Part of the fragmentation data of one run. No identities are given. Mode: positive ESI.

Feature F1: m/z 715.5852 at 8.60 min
184.0731|999
239.2368|66
265.2489|60
577.5192|322
578.5266|119
715.5914|294

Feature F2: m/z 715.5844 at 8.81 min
109.0997|46
125.0014|45
184.0727|999
185.0726|60
186.0770|39
239.2351|67
411.3475|44
577.5215|394
578.5226|90
599.4971|36
715.5867|280

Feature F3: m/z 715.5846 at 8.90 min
124.9996|51
184.0733|999
411.3459|36
437.3609|51
459.3408|34
577.5206|320
578.5234|63
599.4903|36
715.5858|378

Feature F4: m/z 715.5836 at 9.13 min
184.0725|999
411.3472|69
437.3628|86
577.5165|381
578.5243|73
600.4928|41
715.5869|733

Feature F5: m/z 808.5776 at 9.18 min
146.9841|73
184.0726|999
185.0748|56
207.9968|172
551.4952|67
601.5286|55
605.5544|53
623.4979|51
626.5851|67
627.5375|121
689.5659|171
690.5762|63
750.5792|53
754.5438|48
806.5544|75
808.5842|77

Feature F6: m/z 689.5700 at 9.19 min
95.0854|49
99.0802|50
184.0737|122
383.3086|52
411.3449|153
433.3263|109
551.5057|136
552.5004|49
573.4853|69
689.5717|999

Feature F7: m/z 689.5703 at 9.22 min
99.0802|50
184.0727|183
411.3452|167
412.3510|88
433.3278|97
434.3308|40
551.5009|98
573.4891|61
689.5698|999

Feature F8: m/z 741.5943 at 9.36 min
95.0859|34
184.0718|47
263.2377|31
265.2538|63
267.2696|31
308.2963|39
339.2976|46
341.3071|38
602.5289|36
603.5350|999
604.5406|324
605.5381|58

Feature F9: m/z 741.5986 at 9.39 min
95.0889|51
111.1174|54
184.0744|35
265.2545|61
267.2666|34
601.5155|43
603.5350|999
604.5375|333
605.5447|62
741.6043|131

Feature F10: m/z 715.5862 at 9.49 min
184.0731|594
239.2377|33
411.3444|74
412.3490|26
433.3257|67
437.3637|49
459.3467|58
577.5172|135
578.5181|49
599.5007|49
715.5864|999

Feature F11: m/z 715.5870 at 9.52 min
125.0030|30
184.0719|594
265.2488|28
411.3454|80
433.3333|36
437.3650|56
438.3611|33
459.3381|60
575.5058|35
577.5208|193
578.5222|37
599.4990|59
600.5041|35
715.5868|999

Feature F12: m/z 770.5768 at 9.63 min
124.9996|36
184.0730|999
185.0760|41
629.5478|300
630.5532|103
631.5646|43
715.5869|90

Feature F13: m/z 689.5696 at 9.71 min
184.0710|100
411.3482|128
433.3288|112
551.5036|87
552.5049|58
573.4890|43
574.4763|42
577.5234|46
689.5692|999

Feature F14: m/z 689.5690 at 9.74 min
184.0699|84
383.3147|45
405.2975|45
411.3468|219
412.3516|75
433.3275|56
434.3352|51
551.5025|55
573.4885|57
577.5249|40
689.5681|999

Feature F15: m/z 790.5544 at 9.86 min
184.0724|805
185.0749|79
265.2512|49
267.2677|39
337.2776|44
341.3020|32
350.2685|93
352.2890|52
602.5193|35
603.5352|999
604.5383|510
605.5419|87
788.6155|40

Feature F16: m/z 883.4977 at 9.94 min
283.0189|591
305.9861|75
603.5303|74
604.5358|62
625.5186|46
627.5347|56
689.5596|81
715.5831|999
716.5876|415
717.5823|67
741.5963|136
742.6035|94
879.7382|50

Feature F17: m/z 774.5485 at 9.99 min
82.9459|32
184.0727|999
185.0737|46
715.5806|239
716.5865|155
717.5833|36

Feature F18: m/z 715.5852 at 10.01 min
109.1013|20
124.9991|21
184.0721|296
265.2502|25
411.3443|58
412.3553|31
433.3330|32
437.3705|72
438.3622|24
459.3434|59
460.3555|19
577.5233|75
578.5255|54
599.5015|32
712.1716|26
713.1588|20
715.5842|999

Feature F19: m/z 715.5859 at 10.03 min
109.1005|15
184.0737|317
239.2346|23
411.3494|97
412.3498|23
433.3276|52
434.3294|23
437.3633|87
438.3685|22
459.3448|51
460.3445|24
577.5180|96
578.5238|42
599.4976|46
715.5854|999

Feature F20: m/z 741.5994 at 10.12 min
137.1317|54
146.9817|144
184.0731|356
437.3652|155
438.3601|75
459.3396|126
461.3577|70
603.5355|666
604.5388|234
625.5240|59
626.5139|57
741.6047|999

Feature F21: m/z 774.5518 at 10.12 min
80.9484|105
184.0733|999
185.0774|111
411.3455|42
437.3648|57
577.5245|51
589.5202|42
630.5454|45
715.5853|420
716.5901|236
717.6009|57

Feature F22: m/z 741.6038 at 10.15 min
146.9833|128
184.0728|248
265.2491|50
437.3628|124
438.3687|53
459.3438|82
601.5223|80
602.5185|51
603.5346|620
604.5416|132
625.5177|60
683.4579|66
741.5995|999

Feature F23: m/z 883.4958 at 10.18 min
283.0174|267
305.9772|31
433.3306|35
437.3639|51
577.5092|37
599.5005|39
603.5266|37
689.5696|41
715.5874|999
716.5883|407
717.5842|127
741.6035|140
742.5316|33
742.5984|60
743.6226|37
881.4907|41

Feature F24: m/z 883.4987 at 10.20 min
283.0197|315
305.9810|46
433.3241|73
437.3606|32
459.3433|68
577.5182|51
599.5078|55
603.5289|43
604.5384|38
689.5647|53
715.5854|999
716.5876|553
717.5954|114
718.6129|33
741.6029|194
742.5999|75

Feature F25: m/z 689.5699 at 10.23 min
184.0718|57
383.3147|50
405.3003|50
411.3454|104
412.3528|33
433.3228|49
551.5006|48
579.5303|32
580.5313|36
602.5136|27
689.5700|999

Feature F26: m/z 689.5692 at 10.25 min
85.1018|24
184.0750|41
184.8908|26
239.2352|26
383.3162|105
384.3202|30
405.2987|53
411.3438|119
412.3542|27
433.3289|40
434.3355|22
437.3627|37
573.4865|23
577.5050|25
579.5223|32
580.5472|39
601.5134|27
689.5695|999

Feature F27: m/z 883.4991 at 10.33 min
283.0179|184
411.3513|40
433.3309|46
434.3335|38
437.3631|53
603.5322|37
689.5671|42
715.5842|999
716.5882|538
717.5915|126
741.5989|196
742.6011|107
743.6114|32
880.4771|34

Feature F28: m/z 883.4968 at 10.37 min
283.0165|125
305.9835|36
459.3463|31
599.4995|38
715.5858|999
716.5897|497
717.5873|132
741.6012|163
742.6089|89

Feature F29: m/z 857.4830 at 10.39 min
383.3064|52
411.3504|49
579.5312|76
689.5674|999
690.5750|505
691.5712|91
692.5712|56
715.5867|739
716.5884|467
717.5875|52
741.6031|93
742.6073|87
767.4494|54
853.7256|130
854.7302|142
855.7012|52

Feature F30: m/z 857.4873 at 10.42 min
411.3466|114
433.3340|61
459.3454|49
689.5718|999
690.5745|545
691.5826|61
715.5834|678
716.5889|309
717.5946|67
741.5976|80
742.5911|59
853.7236|103
854.7310|74

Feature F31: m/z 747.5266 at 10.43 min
164.0084|42
184.0735|999
185.0735|52
186.0803|45
603.5336|229
604.5352|101
689.5693|180
690.5710|76
744.6101|57

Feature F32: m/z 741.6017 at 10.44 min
146.9795|27
184.0732|167
265.2574|19
299.0617|49
300.0550|22
437.3566|65
438.3670|24
459.3462|76
461.3571|25
603.5364|115
604.5405|60
625.5179|41
683.4590|26
741.6020|999

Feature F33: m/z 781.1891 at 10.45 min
146.9802|27
184.0729|624
185.0765|54
355.0733|39
356.0705|35
357.0668|55
361.0280|27
411.3511|31
437.3606|21
486.1534|25
715.5851|115
716.5919|47
721.4850|30
781.1885|999

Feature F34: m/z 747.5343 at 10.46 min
184.0733|999
185.0789|69
603.5363|234
604.5372|114
689.5685|218
690.5741|51
743.6149|60
744.6176|62

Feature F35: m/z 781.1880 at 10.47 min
125.0003|9
149.0432|9
184.0727|204
185.0793|7
223.0631|14
224.0666|10
225.0504|9
285.0092|17
299.0618|15
300.0586|11
301.0590|14
302.0545|7
355.0678|26
356.0685|30
357.0652|30
358.0654|9
359.0270|19
360.0259|17
361.0259|9
362.0248|7
371.1054|11
411.3472|8
431.0853|11
437.3660|8
447.1151|7
715.5825|33
716.5870|10
781.1883|999

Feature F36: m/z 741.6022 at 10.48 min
146.9817|30
149.0446|106
167.0542|35
184.0749|106
221.0889|35
225.0411|40
239.0927|73
240.0954|24
281.0508|46
282.0497|28
285.0102|24
299.0603|229
300.0588|45
341.0179|51
344.9758|39
355.0707|55
359.0285|148
360.0270|29
361.0287|46
415.0342|39
416.0401|34
437.3606|76
438.3694|31
459.3430|61
603.5377|109
604.5403|54
625.5274|32
741.6035|999

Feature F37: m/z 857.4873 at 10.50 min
383.3105|55
405.2889|38
411.3510|45
433.3351|58
599.4972|52
689.5690|999
690.4838|37
690.5723|523
691.5774|117
715.5850|370
716.5905|223
717.5897|103
741.5959|85
853.7234|52
854.7257|71
855.7336|42

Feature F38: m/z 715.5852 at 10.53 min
121.1003|15
184.0739|110
409.3356|25
411.3456|86
412.3480|28
431.3135|18
433.3325|77
434.3262|27
437.3608|64
438.3702|16
459.3500|62
577.5221|62
578.5231|31
599.5011|26
600.5060|18
605.5502|25
627.5344|18
715.5854|999

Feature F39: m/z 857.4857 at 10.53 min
405.3012|60
433.3311|66
579.5386|38
580.5458|59
601.5252|43
689.5696|999
690.5702|463
691.5769|100
715.5898|320
716.5880|175
741.6143|91
742.5995|60
853.7257|41
854.7291|66

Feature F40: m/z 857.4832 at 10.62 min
162.9052|41
383.3129|71
384.3163|39
411.3410|38
433.3306|36
579.5318|79
601.5076|40
689.5674|999
690.5765|596
691.5774|112
715.5824|190
716.5961|105
741.5938|95
742.6088|32
853.7181|53
854.7397|35

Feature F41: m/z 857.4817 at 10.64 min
383.3159|52
405.2969|34
601.5142|35
689.5722|999
690.5744|477
691.5803|99
715.5848|181
716.5869|75
741.6010|46
742.6054|31
853.7195|32
854.7245|32

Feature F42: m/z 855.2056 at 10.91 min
223.0621|28
224.0634|21
225.0452|23
281.0489|22
285.0103|29
299.0601|60
300.0622|38
301.0611|24
355.0703|106
356.0706|91
357.0672|91
358.0647|33
359.0281|59
360.0276|19
361.0255|37
371.0990|34
372.1023|25
373.0990|55
383.3154|26
411.3486|20
430.0875|26
431.0927|21
579.5347|18
689.5713|377
690.5757|78
715.5862|37
716.5778|34
855.2068|999

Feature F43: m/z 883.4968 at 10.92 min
173.9892|92
215.9998|114
216.9200|46
409.3500|50
411.3488|64
433.3183|44
689.5641|56
715.5851|999
716.5875|437
717.5981|76
741.6088|57

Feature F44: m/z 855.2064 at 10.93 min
223.0624|60
299.0585|45
300.0600|36
355.0709|70
356.0728|75
357.0622|50
358.0688|48
359.0280|45
360.0286|45
383.3226|35
433.3250|49
579.5433|42
601.5187|42
689.5703|999
690.5690|367
691.5704|45
715.5837|173
716.5842|150
855.2074|570

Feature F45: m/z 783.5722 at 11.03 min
184.0724|254
409.3336|60
411.3523|63
431.3073|76
605.5469|68
627.5209|59
715.5870|999
716.5876|511
717.5964|120

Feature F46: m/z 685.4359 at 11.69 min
685.4355|999

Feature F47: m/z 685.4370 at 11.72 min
685.4372|999

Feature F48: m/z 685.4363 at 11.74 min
685.4364|999

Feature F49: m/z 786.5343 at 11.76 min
123.0934|66
124.0863|999
125.0830|317
127.0854|53
184.0750|72
663.4667|53
715.5918|49
729.6057|103
730.5970|73

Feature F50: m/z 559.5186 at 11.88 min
557.5029|19
559.5175|999

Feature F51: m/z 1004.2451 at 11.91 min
285.0059|131
299.0638|89
355.0677|156
356.0714|143
357.0636|229
358.0682|91
371.1081|80
372.0993|103
373.0974|111
429.0865|127
431.0869|130
432.0863|84
853.7232|205
854.7364|103
879.7374|132
880.7395|96
1004.2439|999

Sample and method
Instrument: maXis
Study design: Metabolite profiling of commercial and homemade yogurts, milk with yogurt culture, and organic milk from a food metabolomics class project. Samples differ by product type and brand, with a few runs of solvent blanks and standards.
Method: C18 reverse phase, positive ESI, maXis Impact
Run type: blank
Title: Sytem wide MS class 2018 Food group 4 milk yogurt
